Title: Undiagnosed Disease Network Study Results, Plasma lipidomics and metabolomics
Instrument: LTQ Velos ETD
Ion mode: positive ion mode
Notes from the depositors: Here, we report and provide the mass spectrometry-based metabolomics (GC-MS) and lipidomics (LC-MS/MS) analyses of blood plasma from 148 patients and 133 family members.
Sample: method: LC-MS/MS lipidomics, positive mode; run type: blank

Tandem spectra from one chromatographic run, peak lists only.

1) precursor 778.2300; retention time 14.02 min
data = {743.2347: 100, 742.4307: 26, 505.2075: 23, 760.7709: 13, 371.1915: 13, 504.2267: 11, 373.1928: 11, 447.1696: 10, 372.1594: 9, 431.1931: 9, 503.0919: 9, 281.1268: 8, 759.6489: 7, 357.1264: 7, 297.1135: 7, 647.4660: 7, 445.1244: 7, 521.2044: 6, 355.1669: 6, 741.2923: 6, 446.2534: 5, 429.1424: 4}

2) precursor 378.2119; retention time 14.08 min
data = {360.2919: 100, 361.2075: 71, 99.0701: 61, 115.1346: 53, 157.1019: 51, 101.0778: 33, 123.1576: 30, 97.0990: 29, 113.0208: 26, 141.1408: 23, 111.0179: 21, 248.1466: 20, 109.1405: 19, 343.1662: 16, 159.1314: 13, 171.1275: 13, 290.2550: 13, 195.1288: 12, 316.3597: 12, 320.3091: 12, 169.1505: 10, 181.1506: 10}

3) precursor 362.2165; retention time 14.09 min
data = {345.2414: 100, 344.3467: 24, 99.0501: 20, 97.0344: 14, 157.0193: 13, 113.1055: 13, 101.1246: 12, 326.9732: 12, 302.3151: 10, 115.1099: 8, 111.1405: 6, 123.0546: 6, 215.0771: 6, 95.0658: 5, 243.2964: 5, 181.0889: 5, 294.9975: 5, 109.0795: 4, 232.1917: 4, 190.9742: 4, 141.1360: 4, 317.2191: 3}

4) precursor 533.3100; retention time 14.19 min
data = {515.4496: 100, 524.8629: 62, 516.3519: 31, 403.2806: 29, 473.3943: 28, 475.4498: 26, 445.3768: 26, 514.6041: 16, 343.2073: 15, 489.4595: 13, 498.3070: 12, 522.0051: 11, 419.2730: 11, 497.4962: 10, 459.3856: 9, 487.4699: 9, 413.3755: 9, 433.3333: 8, 457.4159: 8, 255.1862: 8, 389.2710: 7, 269.2548: 6}

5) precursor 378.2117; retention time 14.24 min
data = {360.3157: 100, 361.2921: 76, 99.1096: 50, 97.0869: 41, 115.1018: 39, 141.1676: 30, 248.1566: 30, 343.2254: 28, 157.1037: 27, 111.0938: 24, 318.2213: 14, 359.2948: 13, 142.1253: 12, 101.1098: 11, 342.2098: 11, 319.3536: 11, 315.1018: 11, 131.0657: 10, 85.0867: 9, 333.2542: 8, 121.1146: 8, 251.2748: 8}

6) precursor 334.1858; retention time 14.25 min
data = {317.1684: 100, 316.3170: 66, 101.1166: 34, 171.1266: 31, 115.0821: 31, 113.1490: 25, 169.0964: 24, 274.2838: 22, 99.1103: 20, 215.2615: 16, 157.1858: 13, 299.1539: 13, 109.0959: 12, 111.1260: 11, 298.3493: 10, 149.0656: 9, 167.1801: 9, 204.2098: 9, 155.1010: 8, 288.2784: 8, 243.2321: 7, 306.3255: 6}

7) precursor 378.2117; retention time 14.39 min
data = {360.3217: 100, 361.2379: 99, 99.0888: 79, 157.1216: 54, 115.0687: 47, 97.0704: 42, 248.1316: 39, 113.0373: 34, 141.1068: 29, 123.0815: 23, 101.0557: 21, 111.0772: 19, 334.3196: 19, 342.3195: 19, 95.1174: 17, 343.2707: 15, 109.1203: 15, 137.1218: 15, 315.3510: 15, 139.0950: 14, 231.1169: 12, 125.1397: 11}

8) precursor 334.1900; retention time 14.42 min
data = {316.2107: 100, 317.2038: 94, 171.1303: 34, 101.0604: 30, 215.0920: 27, 169.1570: 23, 299.1942: 23, 113.1042: 21, 99.0905: 21, 149.0542: 18, 111.1237: 18, 157.1359: 17, 123.1514: 16, 274.2865: 16, 115.0823: 14, 109.1484: 14, 298.1519: 12, 288.3145: 11, 306.3351: 10, 204.1589: 9, 167.1749: 9, 271.3001: 8}

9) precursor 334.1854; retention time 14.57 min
data = {317.1174: 100, 316.1916: 75, 101.1292: 39, 299.1933: 25, 215.1751: 25, 115.1044: 25, 171.0575: 24, 113.1369: 19, 169.2195: 18, 274.0745: 18, 156.9982: 18, 123.1201: 17, 167.1586: 17, 187.1242: 15, 99.1119: 15, 149.1437: 13, 141.1229: 12, 109.1485: 12, 271.1902: 12, 111.0985: 12, 155.1608: 11, 125.0929: 10}

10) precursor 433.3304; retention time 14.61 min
data = {275.1173: 100, 289.1114: 100, 127.1053: 89, 141.1370: 85, 433.3364: 62, 416.2953: 32, 415.3670: 30, 293.1337: 29, 307.1854: 29, 99.1030: 21, 149.0504: 10, 397.4412: 6, 373.3478: 5, 375.3267: 5, 345.2498: 4, 323.1150: 4, 321.0652: 4, 414.4308: 4, 389.3565: 3, 387.3659: 3, 424.8008: 3, 303.3014: 2}

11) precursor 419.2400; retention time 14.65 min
data = {401.2455: 100, 275.0885: 75, 402.3091: 29, 293.1520: 24, 363.2352: 19, 149.1025: 19, 383.3356: 18, 85.0685: 17, 331.3072: 13, 359.1949: 13, 361.2925: 13, 123.1416: 10, 261.1999: 9, 289.2166: 8, 377.2130: 7, 373.3427: 7, 305.2054: 7, 375.2444: 6, 195.1178: 6, 137.1509: 5, 141.1646: 5, 384.2552: 5}

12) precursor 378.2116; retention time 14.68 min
data = {360.3359: 100, 361.1628: 65, 248.0765: 38, 99.0976: 38, 115.0123: 35, 157.0718: 31, 113.0518: 27, 97.0368: 27, 141.0663: 25, 123.1335: 21, 318.3471: 19, 231.1183: 16, 142.1404: 14, 343.1479: 14, 111.1317: 12, 311.2744: 10, 320.3448: 9, 121.1416: 9, 131.1505: 9, 169.0354: 9, 220.2150: 8, 342.0056: 8}

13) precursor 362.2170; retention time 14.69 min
data = {345.2371: 100, 362.2132: 86, 344.2425: 30, 99.0347: 20, 157.0578: 14, 101.1392: 13, 97.1254: 12, 113.0653: 10, 123.1515: 8, 326.3687: 7, 111.1214: 7, 327.3217: 6, 115.1154: 6, 302.1576: 5, 109.0679: 5, 334.2317: 5, 191.1795: 5, 137.1290: 5, 215.1953: 4, 181.1430: 4, 121.1284: 4, 230.0769: 4}

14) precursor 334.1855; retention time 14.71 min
data = {317.2199: 100, 316.2439: 66, 115.0527: 32, 101.1187: 29, 169.1698: 29, 113.1120: 23, 171.1527: 21, 157.1730: 20, 215.0827: 17, 299.1681: 15, 109.1288: 15, 149.1122: 15, 274.2635: 15, 167.0636: 14, 141.1096: 10, 131.1641: 10, 111.1125: 9, 165.1983: 9, 257.2732: 9, 219.2584: 8, 199.1044: 8, 155.0966: 7}

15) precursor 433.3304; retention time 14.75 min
data = {275.1172: 100, 289.0821: 100, 141.0842: 82, 127.1013: 74, 85.1209: 47, 415.3676: 40, 416.2570: 32, 293.1820: 28, 307.1392: 27, 99.1278: 20, 148.9887: 10, 375.2999: 5, 373.2992: 5, 320.9721: 4, 397.3007: 4, 398.3087: 4, 387.3372: 4, 414.3199: 4, 323.1226: 3, 345.2209: 3, 313.3753: 3, 333.3070: 3}

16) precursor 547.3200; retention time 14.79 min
data = {529.4238: 100, 530.3594: 52, 417.2458: 23, 487.2662: 20, 489.3073: 16, 512.4109: 14, 459.2697: 13, 528.4477: 12, 511.2706: 11, 503.3229: 8, 402.9450: 7, 471.3033: 7, 473.3351: 7, 433.4118: 7, 361.2930: 6, 485.4213: 6, 501.3753: 6, 447.3473: 6, 475.4645: 5, 385.2209: 5, 415.3516: 5, 443.0133: 5}

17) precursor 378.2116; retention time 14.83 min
data = {360.3781: 100, 361.2405: 70, 157.1660: 58, 248.2610: 42, 113.1545: 41, 101.1357: 40, 359.7365: 39, 141.0926: 38, 115.1046: 35, 111.1114: 29, 342.3976: 24, 318.2540: 24, 343.3253: 21, 142.1230: 18, 125.0523: 13, 231.1927: 11, 155.1129: 11, 301.2332: 11, 334.3878: 10, 195.2141: 10, 331.4044: 10, 255.2189: 10}

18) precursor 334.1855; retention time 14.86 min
data = {317.1460: 100, 316.2139: 72, 113.0802: 33, 101.1238: 27, 169.1374: 26, 299.1907: 21, 167.1125: 19, 157.0521: 19, 215.1447: 17, 115.1555: 16, 271.2336: 13, 298.3564: 13, 149.1798: 13, 187.1592: 10, 141.0839: 10, 289.3490: 9, 111.1172: 9, 123.1431: 9, 257.1690: 8, 125.0770: 8, 274.0444: 7, 162.2040: 7}

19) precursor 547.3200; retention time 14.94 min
data = {529.4489: 100, 530.3755: 60, 417.1673: 23, 487.4107: 20, 459.3225: 18, 489.1428: 16, 528.4589: 12, 511.3535: 12, 538.3608: 10, 512.3058: 10, 501.2858: 8, 427.2978: 8, 447.3867: 7, 471.2620: 7, 341.1834: 7, 485.5453: 6, 473.3079: 6, 359.3312: 6, 343.1473: 6, 415.2478: 5, 123.0632: 5, 536.5276: 5}

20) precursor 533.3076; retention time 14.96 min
data = {515.4310: 100, 524.8848: 69, 516.3712: 37, 473.3753: 26, 445.4403: 22, 403.2914: 21, 514.7448: 20, 475.4165: 16, 497.4139: 12, 498.3022: 11, 459.2326: 10, 489.3846: 9, 471.3179: 9, 474.7418: 8, 419.3509: 7, 525.5319: 7, 487.4454: 7, 521.9329: 7, 527.2242: 7, 358.9555: 7, 343.2213: 7, 457.3895: 7}

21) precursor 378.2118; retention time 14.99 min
data = {360.2660: 100, 361.2805: 73, 97.0846: 55, 157.1117: 48, 115.1449: 47, 99.0634: 47, 123.1626: 45, 248.2025: 45, 141.1394: 35, 111.1530: 31, 113.1078: 31, 101.0402: 22, 142.1046: 20, 109.0889: 19, 359.3775: 18, 85.0781: 18, 318.3331: 17, 290.2762: 16, 159.1661: 15, 343.2583: 14, 332.3048: 13, 137.0742: 13}

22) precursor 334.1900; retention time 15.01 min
data = {317.2618: 100, 316.2612: 99, 215.1931: 34, 101.0281: 34, 157.1748: 29, 113.1056: 28, 169.1985: 26, 274.2518: 25, 149.0378: 24, 299.2090: 24, 115.1155: 19, 123.0962: 15, 111.1399: 15, 125.1415: 14, 187.2256: 14, 109.1022: 13, 204.1074: 13, 288.2530: 13, 298.3621: 12, 167.0983: 12, 95.0740: 12, 290.2058: 11}

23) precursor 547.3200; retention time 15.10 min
data = {529.4171: 100, 530.3304: 37, 417.2718: 19, 487.2105: 14, 528.5115: 12, 512.4139: 12, 489.4005: 11, 459.3888: 11, 511.4653: 9, 361.2721: 8, 471.3089: 7, 501.4231: 7, 485.3615: 7, 473.3722: 7, 503.4190: 7, 341.2534: 6, 538.9837: 6, 344.9219: 5, 472.2435: 5, 389.3343: 5, 491.4561: 4, 357.2560: 4}

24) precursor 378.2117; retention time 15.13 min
data = {360.3116: 100, 361.2545: 86, 99.0797: 66, 115.1370: 63, 248.2014: 54, 157.1136: 51, 111.0477: 41, 101.1403: 40, 113.0990: 32, 359.6632: 30, 141.1567: 26, 318.1992: 17, 109.1456: 15, 320.2732: 15, 343.4041: 13, 95.1271: 13, 195.1240: 11, 85.0681: 10, 315.1456: 10, 332.3051: 10, 137.1180: 9, 93.0857: 9}

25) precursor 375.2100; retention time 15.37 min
data = {357.2626: 100, 358.2193: 31, 255.2246: 16, 317.3241: 10, 339.2761: 9, 340.2100: 7, 315.0918: 7, 123.0945: 7, 347.3456: 6, 298.1934: 6, 333.3304: 6, 329.3224: 6, 151.1877: 5, 287.2485: 5, 261.1800: 4, 275.1935: 4, 319.2634: 4, 331.3487: 4, 284.3250: 4, 301.2370: 4, 269.1649: 4, 311.3690: 4}

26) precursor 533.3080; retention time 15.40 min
data = {515.2732: 100, 524.7922: 53, 516.2617: 32, 473.3132: 27, 475.2787: 21, 403.1973: 18, 445.3542: 16, 498.2757: 12, 497.4061: 12, 255.1194: 9, 489.4046: 9, 343.1329: 8, 521.9071: 8, 459.3521: 8, 527.4567: 7, 271.0650: 7, 288.9683: 7, 487.4411: 6, 457.3125: 6, 472.6863: 6, 321.2727: 6, 333.1234: 6}

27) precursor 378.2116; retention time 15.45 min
data = {360.3160: 100, 361.1882: 77, 99.0720: 53, 115.1288: 46, 157.0873: 41, 248.1563: 40, 97.1263: 37, 111.1125: 29, 141.0545: 25, 123.0531: 24, 113.0248: 23, 101.0372: 22, 318.2749: 22, 343.2042: 17, 359.3256: 17, 95.0824: 17, 342.2976: 13, 311.2398: 13, 85.1021: 12, 289.2997: 11, 315.2931: 9, 155.1396: 9}

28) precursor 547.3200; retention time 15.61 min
data = {529.5051: 100, 530.4059: 59, 417.3417: 26, 528.8130: 19, 489.3492: 17, 459.3198: 14, 487.2611: 14, 512.3900: 13, 511.3404: 11, 503.3686: 10, 538.5636: 9, 471.4469: 7, 305.2559: 7, 355.1653: 7, 501.4213: 6, 415.2443: 6, 433.3640: 6, 473.4143: 6, 359.2535: 5, 447.2988: 5, 403.3251: 5, 427.2913: 5}

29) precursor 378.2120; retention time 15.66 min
data = {360.2860: 100, 361.1953: 83, 113.0548: 43, 157.1436: 37, 115.0881: 36, 141.0542: 32, 101.0676: 30, 248.1728: 29, 123.1077: 28, 318.2712: 19, 111.0218: 19, 139.1316: 16, 315.3403: 13, 332.0566: 12, 142.1650: 12, 125.0912: 11, 350.2348: 11, 131.1006: 10, 84.9752: 10, 343.1928: 10, 342.2311: 9, 155.1968: 9}

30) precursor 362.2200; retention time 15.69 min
data = {345.1782: 100, 344.2559: 47, 113.0286: 23, 99.0418: 19, 97.1261: 16, 157.0957: 14, 123.1403: 12, 111.1496: 8, 115.1268: 7, 95.1275: 7, 302.2395: 7, 304.2074: 7, 327.3111: 7, 285.2115: 6, 153.0413: 6, 141.1109: 6, 232.2327: 6, 326.2662: 5, 343.3426: 5, 318.1290: 5, 231.2748: 4, 316.2715: 4}

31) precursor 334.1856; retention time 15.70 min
data = {317.1377: 100, 316.2049: 86, 115.0726: 28, 169.1381: 28, 171.1477: 27, 101.0699: 26, 109.1363: 22, 215.1190: 21, 157.0303: 20, 111.1366: 20, 99.0870: 18, 288.2353: 17, 167.0902: 15, 299.1774: 14, 113.0857: 14, 274.2470: 14, 139.0751: 10, 203.2127: 10, 148.9818: 10, 123.1368: 9, 225.1734: 9, 257.2058: 8}

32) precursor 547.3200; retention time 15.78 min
data = {529.5026: 100, 530.4589: 47, 417.2644: 26, 528.7491: 24, 487.3790: 18, 459.3544: 16, 512.3353: 15, 538.5328: 10, 511.4496: 9, 489.4158: 9, 305.2333: 9, 485.4643: 8, 447.4483: 8, 501.5071: 7, 473.3826: 6, 486.6613: 6, 399.3355: 5, 291.2064: 5, 429.2689: 5, 343.1567: 5, 361.2606: 5, 416.3058: 5}

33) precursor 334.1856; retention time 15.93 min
data = {317.1781: 100, 316.2246: 90, 171.0867: 40, 215.1432: 28, 97.0200: 27, 113.0948: 24, 101.0529: 23, 115.1018: 23, 169.0999: 22, 274.2444: 19, 99.0297: 17, 157.1110: 16, 299.2113: 14, 141.0797: 14, 167.1190: 12, 204.2213: 11, 298.3218: 11, 149.0776: 10, 276.1535: 10, 202.9452: 9, 288.1654: 8, 257.2437: 8}

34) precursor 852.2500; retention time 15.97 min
data = {817.2936: 100, 816.4956: 25, 355.0905: 22, 357.0845: 19, 356.1360: 12, 578.2108: 10, 579.1854: 10, 371.1140: 10, 430.9644: 10, 447.1934: 8, 834.6521: 8, 445.1740: 8, 505.1316: 7, 281.1058: 7, 373.1732: 7, 815.2529: 6, 792.6262: 6, 446.0359: 5, 341.1385: 5, 504.1731: 5, 429.1862: 5, 791.6240: 4}

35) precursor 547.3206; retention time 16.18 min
data = {529.4858: 100, 530.4163: 57, 417.3209: 22, 487.3730: 21, 459.2739: 17, 512.2877: 13, 489.4179: 12, 528.4059: 12, 503.3997: 9, 305.1615: 9, 471.4292: 8, 357.2473: 8, 415.1002: 7, 511.4821: 7, 501.5446: 7, 309.3091: 7, 485.3217: 7, 403.3027: 6, 329.3449: 5, 332.9505: 5, 361.3640: 5, 433.3196: 5}

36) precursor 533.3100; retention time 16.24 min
data = {515.4440: 100, 524.8026: 68, 516.3713: 35, 473.3700: 28, 514.6896: 24, 475.2953: 22, 403.3183: 22, 445.3034: 18, 498.3941: 15, 497.3814: 14, 521.8819: 11, 343.2727: 10, 433.3647: 10, 457.3955: 9, 459.3712: 9, 487.3918: 9, 255.1991: 9, 401.3559: 8, 341.0913: 8, 271.1482: 7, 327.2038: 7, 489.3816: 7}

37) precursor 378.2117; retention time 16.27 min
data = {360.3124: 100, 99.1364: 58, 361.2118: 57, 157.0243: 50, 115.0947: 44, 248.2539: 38, 97.1263: 33, 113.1394: 29, 111.1420: 29, 123.1146: 28, 141.0984: 22, 343.2512: 21, 318.2258: 19, 180.9632: 17, 171.2134: 13, 290.2506: 12, 333.6733: 12, 137.1674: 12, 195.1832: 12, 231.1176: 11, 315.1941: 9, 155.1440: 9}

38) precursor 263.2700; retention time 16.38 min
data = {132.1381: 100, 245.1525: 5, 245.2261: 3, 146.1537: 3, 245.1167: 2, 217.1585: 2}

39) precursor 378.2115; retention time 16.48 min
data = {360.3200: 100, 361.2169: 83, 99.1095: 57, 115.1085: 36, 141.1149: 34, 157.0565: 34, 248.1913: 30, 113.0770: 30, 123.1001: 23, 342.3089: 20, 101.1274: 19, 97.0201: 18, 343.2458: 15, 95.1072: 13, 191.0764: 10, 290.2275: 10, 135.0681: 10, 109.1431: 9, 332.3828: 9, 142.1374: 9, 137.1094: 8, 317.7580: 8}

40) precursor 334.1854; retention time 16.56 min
data = {317.1690: 100, 316.2708: 74, 101.1105: 30, 157.1142: 20, 215.1583: 18, 171.1400: 17, 149.0621: 16, 113.1393: 15, 99.0985: 14, 111.1209: 12, 186.9604: 11, 299.2146: 10, 115.0526: 10, 274.0211: 9, 131.1202: 8, 139.1598: 7, 155.1044: 6, 243.2441: 6, 272.2149: 5, 95.1149: 5, 267.1315: 5, 257.2450: 5}

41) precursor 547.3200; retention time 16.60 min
data = {529.4548: 100, 530.3404: 66, 417.3209: 29, 489.4257: 20, 487.2862: 18, 459.2351: 17, 528.5010: 16, 512.2947: 13, 511.3595: 11, 503.2631: 9, 485.4250: 9, 538.7085: 9, 373.2492: 8, 473.2878: 8, 357.1288: 7, 501.5209: 6, 305.2074: 6, 361.3410: 6, 309.2275: 6, 379.2490: 5, 443.2091: 5, 387.3260: 5}

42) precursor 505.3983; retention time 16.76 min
data = {505.4017: 100, 487.3153: 38, 488.2850: 12, 445.3141: 8, 447.1258: 8, 417.3776: 5, 470.2229: 5, 443.3921: 5, 461.2970: 4, 469.5141: 4, 375.1592: 4, 459.3378: 4, 405.2921: 4, 496.3850: 3, 317.2796: 3, 497.0730: 3, 391.2744: 3, 283.2013: 2, 431.3693: 2, 179.1320: 2, 349.2678: 2, 429.2810: 2}

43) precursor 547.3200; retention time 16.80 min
data = {529.3360: 100, 530.3600: 41, 417.2878: 36, 487.3249: 16, 489.2421: 15, 511.5911: 14, 459.4388: 14, 512.4067: 10, 379.2787: 8, 485.4321: 6, 123.0358: 6, 471.2954: 6, 473.3193: 6, 415.3409: 6, 359.3191: 6, 503.3621: 6, 289.2174: 5, 453.3406: 5, 361.1498: 5, 319.3095: 5, 347.2112: 5, 501.4194: 5}

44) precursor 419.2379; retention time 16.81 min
data = {401.3285: 100, 275.1562: 80, 127.1067: 46, 363.2740: 27, 402.2310: 27, 293.2103: 25, 383.2437: 15, 359.2518: 12, 149.0046: 11, 289.1872: 10, 384.2515: 9, 357.3966: 9, 400.4229: 9, 331.3892: 8, 361.3358: 7, 373.3674: 7, 410.8584: 7, 319.2256: 7, 391.3145: 7, 113.0966: 6, 375.2881: 6, 279.2040: 6}

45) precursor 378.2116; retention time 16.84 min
data = {360.2740: 100, 361.1848: 64, 115.1412: 47, 97.1136: 42, 99.1284: 36, 157.0812: 32, 113.0562: 31, 123.1142: 27, 141.1315: 23, 101.0259: 22, 142.1380: 20, 343.2656: 18, 248.1917: 18, 359.3197: 16, 131.0895: 12, 159.1303: 11, 318.1306: 11, 231.2161: 11, 342.3101: 10, 85.0858: 9, 179.1126: 7, 155.1733: 7}

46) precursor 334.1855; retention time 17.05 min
data = {334.1902: 100, 316.1721: 36, 317.1433: 35, 171.1376: 15, 101.1260: 12, 169.1201: 12, 97.1273: 10, 99.0481: 9, 111.0852: 9, 167.1597: 8, 149.0222: 8, 115.0411: 8, 215.2110: 8, 274.2743: 8, 157.0876: 7, 299.2319: 7, 109.0730: 6, 257.1410: 6, 298.1415: 5, 131.0880: 5, 325.3949: 5, 155.0963: 4}

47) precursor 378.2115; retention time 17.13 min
data = {360.3306: 100, 361.1706: 80, 99.0451: 65, 157.0461: 56, 101.0632: 32, 113.1100: 30, 115.0187: 27, 318.3242: 25, 123.1058: 24, 111.0979: 24, 248.1515: 21, 195.2254: 20, 342.3007: 19, 171.1972: 17, 142.1361: 16, 290.3417: 16, 333.2406: 15, 343.2873: 14, 177.1736: 14, 95.0544: 13, 334.2737: 11, 159.1912: 11}

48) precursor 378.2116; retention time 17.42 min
data = {360.3077: 100, 361.1948: 89, 115.1317: 43, 97.1181: 41, 113.1401: 35, 141.1729: 31, 318.2811: 31, 157.1219: 29, 248.1730: 29, 123.1037: 24, 343.3194: 21, 111.1501: 18, 332.2539: 14, 142.1276: 10, 231.2030: 10, 137.1347: 10, 311.3708: 10, 369.6586: 10, 131.0150: 10, 301.1630: 9, 290.1533: 9, 171.2055: 9}

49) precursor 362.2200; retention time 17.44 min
data = {345.1754: 100, 113.0514: 19, 97.0787: 16, 157.0562: 15, 327.1548: 13, 101.0726: 10, 123.0852: 10, 111.0481: 9, 302.2403: 8, 115.1144: 8, 132.0884: 7, 139.0282: 7, 232.1679: 6, 95.1163: 6, 326.3121: 5, 304.2536: 5, 171.1977: 4, 215.1536: 4, 317.1185: 4, 181.2343: 4, 320.3138: 4, 303.2088: 4}

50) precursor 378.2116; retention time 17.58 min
data = {360.3229: 100, 361.2789: 61, 99.0172: 53, 97.0639: 42, 113.0226: 35, 157.1298: 34, 248.1118: 29, 141.1430: 27, 115.0652: 27, 123.1618: 25, 101.1063: 24, 111.0958: 21, 343.2254: 20, 359.4156: 19, 318.2787: 18, 195.1892: 17, 109.1327: 13, 139.1465: 12, 142.0735: 11, 191.1713: 10, 159.0552: 9, 196.0766: 9}

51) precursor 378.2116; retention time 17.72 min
data = {361.2463: 100, 360.3680: 90, 157.1361: 62, 115.1182: 59, 113.0764: 53, 248.3008: 49, 99.0865: 44, 111.0622: 36, 123.0869: 35, 141.1567: 30, 139.1137: 23, 342.3178: 22, 320.1365: 22, 159.1846: 22, 343.2583: 21, 109.1179: 19, 332.3852: 14, 151.1578: 13, 155.0495: 13, 129.0050: 13, 315.3324: 12, 125.0505: 12}

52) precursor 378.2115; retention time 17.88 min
data = {360.2602: 100, 361.1823: 67, 99.0755: 46, 115.1165: 37, 97.1325: 29, 141.1252: 26, 157.1624: 26, 113.0948: 24, 123.0538: 22, 343.2049: 15, 318.2010: 14, 359.4215: 14, 111.1332: 14, 101.1059: 14, 231.1911: 11, 142.1281: 10, 332.0702: 10, 155.1189: 9, 95.0930: 9, 195.2281: 8, 290.1702: 7, 139.1558: 7}

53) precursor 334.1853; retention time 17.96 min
data = {316.3003: 100, 317.1464: 97, 169.2038: 28, 113.0180: 27, 171.1378: 25, 101.1141: 23, 123.0568: 23, 166.9933: 22, 149.0931: 22, 215.1989: 21, 157.1479: 18, 115.1126: 17, 257.1821: 15, 292.1848: 14, 299.0885: 12, 243.0798: 11, 298.1367: 10, 288.1020: 9, 199.1589: 9, 141.1434: 9, 207.2302: 9, 271.1294: 9}

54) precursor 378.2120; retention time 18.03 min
data = {360.2593: 100, 361.1997: 83, 99.0692: 42, 113.0567: 34, 141.1570: 34, 123.0885: 32, 115.1402: 32, 248.2673: 30, 157.1177: 29, 111.0341: 21, 290.2491: 18, 359.4282: 18, 95.0920: 15, 318.2405: 15, 155.0731: 13, 137.1764: 12, 139.1138: 11, 231.1534: 11, 85.1168: 10, 171.2165: 10, 109.1221: 9, 141.9990: 9}

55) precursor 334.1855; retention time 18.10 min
data = {316.2243: 100, 317.1361: 100, 215.2695: 27, 148.9912: 21, 123.0597: 20, 115.0906: 19, 299.2057: 18, 169.1922: 16, 157.0928: 14, 99.0722: 14, 113.0710: 14, 167.0820: 11, 274.2892: 11, 257.0536: 10, 153.0919: 10, 306.2546: 9, 290.2180: 9, 110.9345: 9, 187.1436: 8, 275.7188: 8, 145.1461: 7, 227.2670: 7}

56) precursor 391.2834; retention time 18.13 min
data = {148.9912: 100, 280.2042: 76, 374.2644: 61, 375.1336: 60, 113.0820: 51, 150.0100: 44, 279.2194: 38, 167.1034: 24, 357.1541: 20, 114.1224: 19, 262.1901: 18, 99.1256: 14, 71.0724: 13, 157.1269: 12, 168.0865: 11, 261.1148: 10, 111.1500: 8, 356.1232: 8, 97.0925: 7, 332.3511: 7, 115.1441: 7, 384.3145: 6}

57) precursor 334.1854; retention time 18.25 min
data = {317.2229: 100, 316.2819: 96, 215.2717: 33, 113.1363: 27, 171.1970: 25, 167.0305: 20, 115.1163: 20, 169.1163: 20, 101.0920: 19, 99.0869: 18, 149.1977: 17, 299.1942: 14, 276.1536: 14, 123.1047: 12, 157.0543: 12, 260.1948: 12, 109.1033: 12, 187.1552: 12, 298.0936: 11, 274.2026: 10, 131.1015: 9, 246.2178: 8}

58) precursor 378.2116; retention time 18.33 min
data = {361.2560: 100, 360.3189: 88, 99.1339: 56, 113.0452: 44, 157.1245: 37, 97.1189: 34, 115.0461: 27, 318.2317: 25, 141.0158: 25, 101.0810: 24, 123.1160: 24, 248.2395: 22, 111.1503: 21, 343.2130: 20, 359.4214: 16, 142.0551: 14, 125.0892: 13, 155.1532: 10, 231.1981: 9, 179.1284: 9, 342.2966: 7, 176.2047: 7}

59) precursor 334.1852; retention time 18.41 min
data = {317.2039: 100, 316.1840: 84, 215.1840: 36, 171.1229: 34, 111.0258: 26, 299.2274: 26, 97.0660: 25, 113.0526: 22, 115.0827: 19, 101.0611: 18, 99.0509: 17, 169.1142: 17, 274.2205: 16, 149.0045: 15, 157.0919: 14, 109.0788: 13, 167.1295: 12, 123.0624: 12, 271.1841: 11, 139.0362: 10, 288.2196: 10, 290.1479: 9}

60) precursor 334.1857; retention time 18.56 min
data = {317.2234: 100, 316.1865: 80, 101.1302: 33, 215.2080: 27, 274.1517: 24, 299.2170: 22, 157.0694: 20, 171.1690: 18, 169.1656: 13, 113.1137: 13, 167.2099: 13, 109.0526: 13, 149.1239: 13, 115.1265: 12, 99.0392: 11, 288.2420: 10, 271.2798: 10, 276.1445: 7, 155.1460: 7, 298.1812: 6, 306.2443: 6, 147.1862: 6}

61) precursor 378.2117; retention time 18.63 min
data = {360.2863: 100, 361.1954: 88, 99.1178: 53, 97.1255: 46, 140.9562: 38, 157.0929: 36, 248.1649: 29, 101.0442: 22, 359.3593: 21, 171.1600: 20, 318.2793: 16, 231.1599: 12, 332.2456: 11, 343.3700: 11, 141.9998: 10, 139.0355: 10, 195.1371: 10, 183.2361: 8, 167.1278: 8, 131.1535: 8, 209.1629: 8, 159.0920: 8}

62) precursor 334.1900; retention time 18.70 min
data = {317.1806: 100, 316.2075: 74, 169.1257: 32, 171.0975: 32, 215.1420: 31, 101.0828: 24, 113.1051: 21, 96.9956: 19, 157.1067: 17, 299.0692: 15, 274.1391: 14, 99.0867: 12, 115.0630: 11, 123.1202: 11, 167.1668: 11, 111.1274: 10, 149.1522: 9, 203.1303: 9, 183.1285: 8, 141.1667: 8, 202.1172: 8, 109.1371: 8}

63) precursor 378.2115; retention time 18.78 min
data = {360.3158: 100, 361.1718: 68, 115.1420: 46, 99.0625: 42, 157.0689: 38, 141.1038: 36, 97.1324: 29, 248.0869: 24, 343.1532: 23, 113.1236: 20, 318.2850: 18, 336.1944: 17, 101.1154: 16, 137.0794: 12, 159.1402: 12, 139.0394: 12, 246.8774: 11, 320.3181: 9, 319.2524: 9, 287.1847: 9, 317.3438: 9, 85.0901: 8}
